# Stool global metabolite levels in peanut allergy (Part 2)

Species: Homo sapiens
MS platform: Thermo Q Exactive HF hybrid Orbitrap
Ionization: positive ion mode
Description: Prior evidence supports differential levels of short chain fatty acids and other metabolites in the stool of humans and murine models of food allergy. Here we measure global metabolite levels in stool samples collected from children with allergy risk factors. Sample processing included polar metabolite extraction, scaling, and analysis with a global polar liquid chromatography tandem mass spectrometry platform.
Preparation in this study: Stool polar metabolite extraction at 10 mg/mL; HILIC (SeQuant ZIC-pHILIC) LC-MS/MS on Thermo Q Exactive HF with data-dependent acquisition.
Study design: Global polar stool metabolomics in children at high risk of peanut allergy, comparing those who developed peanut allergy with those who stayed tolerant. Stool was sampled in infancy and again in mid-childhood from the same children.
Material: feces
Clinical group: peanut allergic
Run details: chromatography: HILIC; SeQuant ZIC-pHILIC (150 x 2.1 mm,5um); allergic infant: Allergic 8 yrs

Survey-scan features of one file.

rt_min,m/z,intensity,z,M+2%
11.03,223.1068,1.4e5,-,-
11.03,216.0868,1.4e5,-,-
11.03,238.1273,1.3e5,-,-
11.05,206.1391,6.8e5,-,-
11.05,90.0401,6.0e5,-,-
11.05,420.1679,1.7e5,-,-
11.05,254.1009,1.5e5,-,-
11.08,90.0706,6.8e5,-,-
11.08,251.1162,6.5e5,2,-
11.08,273.1089,5.4e5,-,-
11.08,171.1133,2.4e5,-,-
11.08,328.1406,1.7e5,-,-
11.08,90.0243,1.6e5,-,-
11.08,196.0614,1.2e5,-,-
11.10,160.1339,5.8e5,-,-
11.10,244.6102,4.7e5,-,-
11.10,175.1082,2.3e5,-,-
11.10,254.1034,2.0e5,-,-
11.10,251.6155,1.9e5,-,-
11.10,285.1430,1.4e5,-,-
11.10,90.0398,1.3e5,-,-
11.10,172.0606,1.3e5,-,-
11.10,250.1409,1.2e5,-,-
11.10,90.0862,1.2e5,-,-
11.12,264.1177,4.3e5,1,-
11.12,307.1485,3.5e5,1,-
11.12,307.1513,3.0e5,1,-
11.12,90.0643,2.7e5,-,-
11.12,145.0976,2.2e5,-,-
11.12,487.2054,1.9e5,-,-
11.12,272.1618,1.9e5,-,-
11.12,487.2111,1.7e5,-,-
11.14,215.0906,3.8e5,1,-
11.14,420.1633,2.6e5,1,-
11.14,178.1082,2.5e5,-,-
11.14,90.0469,2.3e5,-,-
11.14,180.0873,2.2e5,-,-
11.14,90.0247,2.1e5,-,-
11.14,155.0703,2.0e5,-,-
11.14,90.0469,1.9e5,-,-
11.14,328.1374,1.8e5,-,-
11.14,149.0637,1.6e5,-,-
11.14,90.2586,1.4e5,-,-
11.14,343.1847,1.3e5,-,-
11.14,200.1171,1.2e5,-,-
11.16,131.0819,6.9e5,-,-
11.16,129.0663,6.4e5,-,-
11.16,270.1546,4.5e5,1,-
11.16,264.1201,3.7e5,1,-
11.16,276.1429,2.4e5,-,-
11.16,278.1220,2.2e5,-,-
11.16,90.0864,2.2e5,-,-
11.16,155.5834,2.2e5,-,-
11.16,144.0661,1.9e5,-,-
11.16,202.1083,1.9e5,-,-
11.16,285.1456,1.7e5,-,-
11.16,343.1882,1.4e5,-,-
11.16,237.0985,1.3e5,-,-
11.19,322.1507,7.3e5,1,-
11.19,91.0526,5.6e5,-,-
11.19,270.1571,5.0e5,1,-
11.19,89.8528,1.9e5,-,-
11.19,90.2592,1.6e5,-,-
11.21,278.1249,2.3e5,-,-
11.21,347.1546,2.1e5,-,-
11.23,255.0850,3.2e5,-,-
11.23,146.0817,3.0e5,-,-
11.23,155.0708,2.8e5,-,-
11.23,264.1090,2.8e5,-,-
11.23,347.1576,2.8e5,-,-
11.23,276.1455,1.6e5,-,-
11.23,213.0741,1.5e5,-,-
11.23,258.6011,1.3e5,-,-
11.23,323.1511,1.2e5,-,-
11.23,231.0987,1.2e5,-,-
11.25,309.1570,3.7e5,-,-
11.25,309.1542,3.7e5,-,-
11.25,265.1648,3.6e5,1,-
11.25,262.1274,3.5e5,-,-
11.25,259.1413,2.9e5,-,-
11.25,102.0917,1.8e5,-,-
11.25,146.1181,1.5e5,-,-
11.25,229.1286,1.5e5,-,-
11.25,86.0971,1.5e5,-,-
11.25,260.0777,1.3e5,-,-
11.27,129.0664,7.0e5,-,-
11.27,191.0919,3.6e5,-,-
11.27,203.0520,3.3e5,-,-
11.27,255.0827,3.1e5,-,-
11.27,171.1134,2.5e5,-,-
11.27,155.5837,2.4e5,-,-
11.27,148.0279,1.4e5,-,-
11.27,114.1033,1.2e5,-,-
11.30,164.0922,7.2e5,-,-
11.30,217.1297,6.3e5,-,-
11.30,262.1296,3.5e5,-,-
11.30,265.1671,3.0e5,1,-
11.30,264.1066,2.9e5,-,-
11.30,259.1389,2.6e5,-,-
11.30,173.0815,2.4e5,-,-
11.30,220.1187,2.2e5,-,-
11.30,229.1307,1.5e5,-,-
11.30,90.0656,1.3e5,-,-
11.32,198.0766,6.5e5,1,-
11.32,178.1077,6.4e5,-,-
11.32,203.0533,4.7e5,-,-
11.32,146.0818,3.0e5,-,-
11.32,240.0856,1.8e5,-,-
11.32,155.5824,1.6e5,-,-
11.32,88.0764,1.2e5,-,-
11.32,345.1755,1.2e5,-,-
11.34,157.0808,1.5e5,-,-
11.36,160.1337,3.3e5,-,-
11.36,106.0869,2.6e5,-,-
11.36,248.1118,2.4e5,-,-
11.36,239.1393,1.6e5,-,-
11.36,359.1831,1.5e5,-,-
11.36,144.0661,1.5e5,-,-
11.36,200.1183,1.4e5,-,-
11.38,135.1021,3.2e5,-,-
11.41,274.1408,4.2e5,-,-
11.41,252.1065,2.0e5,-,-
11.41,152.1283,1.7e5,-,-
11.41,234.0782,1.6e5,-,-
11.41,102.0920,1.6e5,-,-
11.41,192.0873,1.5e5,-,-
11.41,162.0765,1.5e5,-,-
11.41,157.0498,1.3e5,-,-
11.41,145.1057,1.2e5,-,-
11.41,229.0831,1.2e5,-,-
11.43,148.0801,3.2e5,-,-
11.43,203.1035,2.3e5,-,-
11.43,359.1799,1.8e5,2,-
11.43,203.1017,1.6e5,-,-
11.43,197.0423,1.4e5,-,-
11.43,130.0867,1.2e5,-,-
11.45,132.0659,6.0e5,-,-
11.45,190.1184,3.2e5,-,-
11.45,139.0185,2.8e5,-,-
11.45,106.0867,2.2e5,-,-
11.45,198.0979,2.1e5,-,-
11.45,131.0534,1.7e5,-,-
11.45,202.0176,1.7e5,-,-
11.45,224.0563,1.6e5,-,-
11.45,280.1233,1.6e5,-,-
11.45,157.0502,1.3e5,-,-
11.45,111.0446,1.2e5,-,-
11.47,89.1080,5.5e5,-,-
11.47,236.1839,4.2e5,-,-
11.47,246.1460,2.6e5,-,-
11.47,169.0587,2.5e5,-,-
11.47,187.1083,1.2e5,-,-
11.49,246.1436,2.3e5,-,-
11.49,227.0734,1.6e5,-,-
11.49,261.1068,1.3e5,-,-
11.49,256.0940,1.2e5,-,-
11.52,316.6482,2.8e5,-,-
11.52,316.6514,2.6e5,-,-
11.52,196.0815,2.4e5,-,-
11.52,219.0985,2.2e5,-,-
11.52,266.1220,2.1e5,-,-
11.52,74.0972,2.0e5,-,-
11.52,252.1091,1.9e5,-,-
11.52,150.0764,1.9e5,-,-
11.52,214.0719,1.8e5,-,-
11.52,236.1116,1.3e5,-,-
11.52,267.0987,1.2e5,-,-
11.52,243.0986,1.2e5,-,-
11.54,135.1020,4.0e5,-,-
11.54,225.1225,3.8e5,1,-
11.54,274.1384,3.7e5,-,-
11.54,175.0287,3.1e5,-,-
11.54,196.0823,2.4e5,-,-
11.54,255.0849,2.4e5,-,-
11.54,219.0967,1.6e5,-,-
11.54,84.0814,1.4e5,-,-
11.57,180.0870,2.1e5,-,-
11.57,198.0965,1.3e5,-,-
11.59,197.0811,6.6e5,-,-
11.59,291.1390,6.1e5,-,-
11.59,225.1241,5.4e5,1,-
11.59,293.6485,3.0e5,2,-
11.59,197.0537,2.8e5,-,-
11.59,266.1247,2.0e5,-,-
11.59,267.0960,1.6e5,-,-
11.59,204.0874,1.5e5,-,-
11.59,133.0612,1.5e5,-,-
11.59,202.0716,1.3e5,-,-
11.59,145.0974,1.2e5,-,-
11.59,302.1364,1.2e5,-,-
11.59,252.1454,1.2e5,-,-
11.59,141.0662,1.2e5,-,-
11.62,148.0924,7.4e5,-,-
11.62,271.6532,4.3e5,-,-
11.62,190.1190,3.5e5,-,-
11.62,171.1133,2.9e5,-,-
11.62,224.0545,1.5e5,-,-
11.62,166.0869,1.4e5,-,-
11.64,293.6454,3.2e5,2,-
11.64,193.1261,2.2e5,-,-
11.64,264.1429,2.2e5,-,-
11.64,286.6375,2.1e5,-,-
11.64,86.0971,1.8e5,-,-
11.64,129.0664,1.7e5,-,-
11.64,120.1024,1.7e5,-,-
11.64,160.0972,1.6e5,-,-
11.64,200.1028,1.2e5,-,-
11.66,148.0268,7.0e5,-,-
11.66,176.0688,6.8e5,-,-
11.66,271.6508,4.2e5,2,-
11.66,160.1336,3.2e5,-,-
11.66,103.0587,1.2e5,-,-
11.69,170.0426,6.6e5,-,-
11.69,176.0918,4.7e5,-,-
11.69,158.0811,2.6e5,-,-
11.69,264.1452,1.9e5,-,-
11.69,287.1337,1.6e5,-,-
11.69,174.5224,1.6e5,-,-
11.69,178.0710,1.6e5,-,-
11.69,252.1433,1.4e5,-,-
11.69,155.0706,1.4e5,-,-
11.69,200.0558,1.4e5,-,-
11.69,146.9809,1.3e5,-,-
11.69,130.0866,1.3e5,-,-
11.69,174.9885,1.2e5,-,-
11.69,226.0377,1.2e5,-,-
11.72,291.1198,7.3e5,-,-
11.72,168.0787,2.6e5,-,-
11.72,192.0241,2.1e5,-,-
11.72,329.1688,2.0e5,-,-
11.72,286.6407,1.9e5,-,-
11.72,214.0918,1.5e5,-,-
11.72,145.0977,1.5e5,-,-
11.72,295.1121,1.4e5,-,-
11.72,117.0665,1.2e5,-,-
11.74,266.1045,7.3e5,1,-
11.74,280.1038,5.1e5,1,-
11.74,169.0976,4.4e5,-,-
11.74,139.0182,3.6e5,-,-
11.74,147.6331,3.3e5,-,-
11.74,192.0874,2.8e5,-,-
11.74,288.1170,2.6e5,-,-
11.74,133.0613,2.5e5,-,-
11.74,113.0002,2.4e5,-,-
11.74,158.0818,2.2e5,-,-
11.74,157.0975,1.9e5,-,-
11.74,220.0814,1.8e5,-,-
11.74,352.1586,1.8e5,-,-
11.74,91.0590,1.8e5,-,-
11.74,287.1414,1.4e5,-,-
11.74,226.1065,1.3e5,-,-
11.74,149.0967,1.2e5,-,-
11.74,136.0638,1.2e5,-,-
11.76,291.1172,6.7e5,1,-
11.76,276.1177,6.3e5,1,-
11.76,280.1014,5.0e5,1,-
11.76,144.9825,4.6e5,-,-
11.76,135.0847,3.5e5,-,-
11.76,288.1201,2.6e5,-,-
11.76,152.1285,2.5e5,-,-
11.76,147.6346,2.2e5,-,-
11.76,85.0290,2.0e5,-,-
11.76,250.1659,1.9e5,-,-
11.76,148.4884,1.9e5,-,-
11.76,244.1660,1.8e5,-,-
11.76,146.1180,1.5e5,-,-
11.76,432.1643,1.4e5,-,-
11.76,350.1801,1.3e5,-,-
11.76,248.0598,1.3e5,-,-
11.76,115.0870,1.3e5,-,-
11.76,295.1149,1.3e5,-,-
11.76,249.1076,1.3e5,-,-
11.76,359.1469,1.3e5,-,-
11.76,98.0606,1.2e5,-,-
11.76,222.0980,1.2e5,-,-
11.76,227.0341,1.2e5,-,-
11.79,272.6375,6.3e5,2,-
11.79,264.6430,5.9e5,2,-
11.79,264.6456,5.2e5,2,-
11.79,270.1347,3.9e5,1,-
11.79,344.1469,2.9e5,-,-
11.79,148.1251,2.7e5,-,-
11.79,280.1448,2.3e5,-,-
11.79,248.0576,1.8e5,-,-
11.79,130.0237,1.4e5,-,-
11.79,265.1209,1.4e5,-,-
11.79,113.0003,1.4e5,-,-
11.79,345.1772,1.4e5,-,-
11.79,174.1131,1.2e5,-,-
11.79,191.4289,1.2e5,-,-
11.81,270.1324,3.8e5,1,-
11.81,171.1498,3.6e5,-,-
11.81,344.1434,3.3e5,1,-
11.81,265.1450,3.2e5,-,-
11.81,250.1637,2.7e5,-,-
11.81,222.0791,2.0e5,-,-
11.81,315.1565,2.0e5,-,-
11.81,174.0879,1.9e5,-,-
11.81,192.0859,1.9e5,-,-
11.81,169.1339,1.9e5,-,-
11.81,131.0344,1.4e5,-,-
11.81,158.0452,1.2e5,-,-
11.84,104.0899,6.9e5,-,-
11.84,171.0770,2.1e5,-,-
11.84,101.0791,1.6e5,-,-
11.84,161.0928,1.5e5,-,-
11.84,208.0635,1.2e5,-,-
11.84,289.1862,1.2e5,-,-
11.86,322.1479,2.8e5,-,-
11.86,176.1117,1.7e5,-,-
11.86,331.1434,1.4e5,-,-
11.86,97.9919,1.2e5,-,-
11.88,128.0711,3.2e5,-,-
11.88,434.1869,2.1e5,-,-
11.88,118.0395,1.8e5,-,-
11.88,118.3918,1.8e5,-,-
11.90,148.0965,6.9e5,-,-
11.90,163.1330,2.2e5,-,-
11.90,208.0648,1.4e5,-,-
11.90,68.0503,1.4e5,-,-
11.90,187.1797,1.4e5,-,-
11.90,117.8059,1.3e5,-,-
11.90,118.3683,1.2e5,-,-
11.92,212.0544,5.1e5,-,-
11.92,322.1513,2.8e5,-,-
11.92,105.0683,2.3e5,-,-
11.92,162.0762,1.9e5,-,-
11.92,196.0813,1.2e5,-,-
11.92,256.0824,1.2e5,-,-
11.92,226.1083,1.2e5,-,-
11.94,212.0561,6.1e5,-,-
11.94,128.0709,2.9e5,-,-
11.94,117.7821,2.8e5,3,-
11.94,282.1020,2.6e5,-,-
11.94,90.0920,2.1e5,-,-
11.94,142.0866,2.1e5,-,-
11.94,82.0658,1.8e5,-,-
11.94,434.1914,1.6e5,-,-
11.94,146.9805,1.4e5,-,-
11.94,103.8192,1.2e5,-,-
11.96,244.1302,4.7e5,-,-
11.96,83.0498,2.1e5,-,-
11.96,117.7833,1.5e5,-,-
11.96,166.0704,1.3e5,-,-
11.98,119.0838,6.0e5,-,-
11.98,118.0651,5.5e5,1,-
11.98,135.1020,4.6e5,-,-
11.98,329.1720,3.9e5,1,-
11.98,236.1503,3.8e5,-,-
11.98,104.0514,3.5e5,-,-
11.98,139.0182,3.5e5,-,-
11.98,169.0976,3.0e5,-,-
11.98,329.1756,2.6e5,-,-
11.98,282.0991,2.4e5,1,14
11.98,100.0942,1.3e5,-,-
11.98,150.0763,1.3e5,-,-
12.00,139.0557,6.3e5,-,-
12.00,244.1280,6.2e5,1,-
12.00,118.0999,3.1e5,-,-
12.00,187.1807,2.9e5,-,-
12.00,118.1330,2.3e5,-,-
12.00,166.0717,2.0e5,-,-
12.00,116.0347,1.8e5,-,-
12.03,236.1481,3.6e5,-,-
12.03,241.0830,2.8e5,-,-
12.03,231.1890,1.5e5,-,-
12.03,178.0086,1.5e5,-,-
12.03,101.0423,1.4e5,-,-
12.03,142.0867,1.3e5,-,-
12.03,285.1428,1.2e5,-,-
12.03,74.0244,1.2e5,-,-
12.03,123.0405,1.2e5,-,-
12.05,354.2037,4.2e5,1,-
12.05,104.0906,3.5e5,-,-
12.05,162.0767,2.8e5,-,-
12.05,266.1220,2.1e5,1,-
12.05,250.1297,1.5e5,-,-
12.05,76.0279,1.3e5,-,-
12.05,76.0518,1.2e5,-,-
12.07,354.2008,5.0e5,1,-
12.07,266.1246,2.3e5,1,-
12.07,260.1254,1.9e5,-,-
12.07,162.1127,1.5e5,-,-
12.07,146.9809,1.4e5,-,-
12.07,152.1286,1.3e5,-,-
12.07,178.0092,1.2e5,-,-
12.09,175.1085,3.4e5,-,-
12.09,187.1810,3.3e5,-,-
12.09,255.1323,2.1e5,-,-
12.09,150.0764,2.0e5,-,-
12.09,266.1122,1.5e5,-,-
12.09,365.1036,1.4e5,-,-
12.09,117.0667,1.2e5,-,-
12.09,360.1481,1.2e5,-,-
12.11,250.1270,1.9e5,-,-
12.11,106.0310,1.2e5,-,-
12.13,241.0806,2.8e5,-,-
12.13,79.0437,2.5e5,-,-
12.13,239.1401,2.1e5,-,-
12.13,260.1225,1.8e5,-,-
